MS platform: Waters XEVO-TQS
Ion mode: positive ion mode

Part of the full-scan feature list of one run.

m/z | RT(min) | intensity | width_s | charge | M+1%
234.952 | 1.32 | 4.6e6 | 41 | - | -
309.981 | 1.32 | 4.6e6 | 25 | - | -
155.246 | 1.32 | 4.6e6 | 22 | - | -
136.296 | 1.32 | 3.4e6 | 16 | - | -
234.632 | 1.32 | 3.4e6 | 22 | - | -
172.724 | 1.37 | 5.0e6 | 25 | - | -
156.207 | 1.37 | 4.6e6 | 19 | - | -
121.954 | 1.37 | 4.5e6 | 19 | - | -
156.015 | 1.37 | 4.4e6 | 60 | - | -
142.890 | 1.37 | 4.4e6 | 41 | - | -
202.750 | 1.42 | 5.1e6 | 41 | - | -
216.963 | 1.42 | 4.9e6 | 44 | - | -
177.142 | 1.42 | 4.9e6 | 41 | - | -
203.902 | 1.42 | 4.5e6 | 28 | - | -
185.144 | 1.42 | 4.4e6 | 47 | - | -
142.826 | 1.42 | 4.3e6 | 38 | - | -
310.173 | 1.42 | 4.3e6 | 16 | - | -
310.045 | 1.42 | 4.2e6 | 35 | - | -
310.109 | 1.42 | 4.2e6 | 25 | - | -
122.018 | 1.42 | 4.0e6 | 22 | - | -
202.622 | 1.42 | 3.8e6 | 19 | - | -
142.762 | 1.42 | 3.7e6 | 22 | - | -
367.980 | 1.48 | 5.2e6 | 32 | - | -
166.002 | 1.48 | 5.0e6 | 54 | - | -
278.997 | 1.48 | 5.0e6 | 44 | - | -
307.293 | 1.48 | 4.9e6 | 57 | - | -
217.027 | 1.48 | 4.8e6 | 41 | - | -
337.188 | 1.48 | 4.1e6 | 44 | - | -
346.022 | 1.53 | 5.0e6 | 44 | - | -
180.471 | 1.53 | 5.0e6 | 54 | - | -
181.687 | 1.53 | 4.7e6 | 63 | - | -
123.875 | 1.53 | 4.6e6 | 35 | - | -
226.181 | 1.53 | 4.4e6 | 22 | - | -
385.200 | 1.53 | 3.7e6 | 25 | - | -
165.810 | 1.53 | 3.5e6 | 35 | - | -
142.378 | 1.58 | 4.8e6 | 28 | - | -
361.642 | 1.58 | 4.8e6 | 35 | - | -
333.923 | 1.58 | 4.8e6 | 13 | - | -
334.051 | 1.58 | 4.7e6 | 32 | - | -
138.536 | 1.58 | 4.4e6 | 28 | - | -
159.024 | 1.58 | 4.4e6 | 38 | - | -
334.435 | 1.58 | 3.9e6 | 25 | - | -
143.978 | 1.58 | 3.5e6 | 32 | - | -
333.987 | 1.63 | 5.2e6 | 25 | - | -
333.795 | 1.63 | 5.1e6 | 32 | - | -
346.214 | 1.63 | 5.1e6 | 19 | - | -
123.811 | 1.63 | 4.9e6 | 19 | - | -
181.495 | 1.63 | 4.8e6 | 57 | - | -
305.500 | 1.63 | 4.7e6 | 32 | - | -
124.259 | 1.63 | 4.6e6 | 28 | - | -
345.894 | 1.63 | 4.5e6 | 25 | - | -
334.499 | 1.63 | 4.4e6 | 25 | - | -
235.272 | 1.63 | 4.4e6 | 32 | - | -
337.124 | 1.63 | 3.6e6 | 60 | - | -
334.307 | 1.69 | 5.0e6 | 28 | - | -
361.706 | 1.69 | 4.9e6 | 51 | - | -
306.588 | 1.69 | 4.8e6 | 35 | - | -
334.243 | 1.69 | 4.8e6 | 25 | - | -
307.357 | 1.69 | 4.6e6 | 19 | - | -
305.564 | 1.69 | 4.6e6 | 38 | - | -
345.830 | 1.69 | 4.2e6 | 28 | - | -
336.996 | 1.69 | 3.6e6 | 32 | - | -
235.016 | 1.74 | 5.2e6 | 16 | - | -
346.150 | 1.74 | 4.6e6 | 25 | - | -
172.788 | 1.74 | 4.6e6 | 57 | - | -
336.740 | 1.74 | 4.6e6 | 25 | - | -
345.958 | 1.74 | 4.2e6 | 32 | - | -
234.952 | 1.74 | 3.8e6 | 16 | - | -
422.136 | 1.79 | 4.0e6 | 32 | - | -
422.328 | 1.79 | 3.9e6 | 28 | - | -
278.997 | 1.85 | 4.3e6 | 25 | - | -
279.189 | 1.85 | 4.3e6 | 38 | - | -
422.264 | 1.85 | 4.3e6 | 32 | - | -
422.200 | 1.90 | 3.5e6 | 35 | - | -
421.816 | 1.90 | 3.4e6 | 22 | - | -
336.932 | 1.90 | 2.8e6 | 32 | - | -
279.381 | 1.95 | 2.1e6 | 54 | - | -
343.078 | 2.00 | 5.0e6 | 16 | - | -
343.334 | 2.00 | 4.9e6 | 16 | - | -
343.206 | 2.00 | 4.4e6 | 13 | - | -
343.270 | 2.00 | 4.1e6 | 19 | - | -
343.398 | 2.00 | 3.7e6 | 28 | - | -
342.886 | 2.00 | 3.5e6 | 13 | - | -
343.462 | 2.00 | 2.8e6 | 22 | - | -
422.072 | 2.00 | 2.7e6 | 25 | - | -
312.222 | 2.00 | 1.6e6 | 13 | - | -
343.142 | 2.06 | 3.1e6 | 19 | - | -
268.370 | 2.11 | 2.2e6 | 19 | - | -
137.192 | 2.16 | 4.4e6 | 16 | - | -
268.306 | 2.16 | 2.8e6 | 22 | - | -
298.202 | 2.16 | 1.9e6 | 19 | - | -
97.625 | 2.22 | 2.4e6 | 25 | - | -
337.060 | 2.27 | 2.3e6 | 32 | - | -
395.058 | 2.37 | 2.3e6 | 22 | - | -
395.122 | 2.43 | 2.7e6 | 25 | - | -
395.186 | 2.43 | 2.5e6 | 41 | - | -
395.314 | 2.43 | 2.3e6 | 41 | - | -
216.002 | 2.43 | 2.2e6 | 22 | - | -
394.802 | 2.43 | 2.1e6 | 22 | - | -
394.994 | 2.48 | 2.9e6 | 38 | - | -
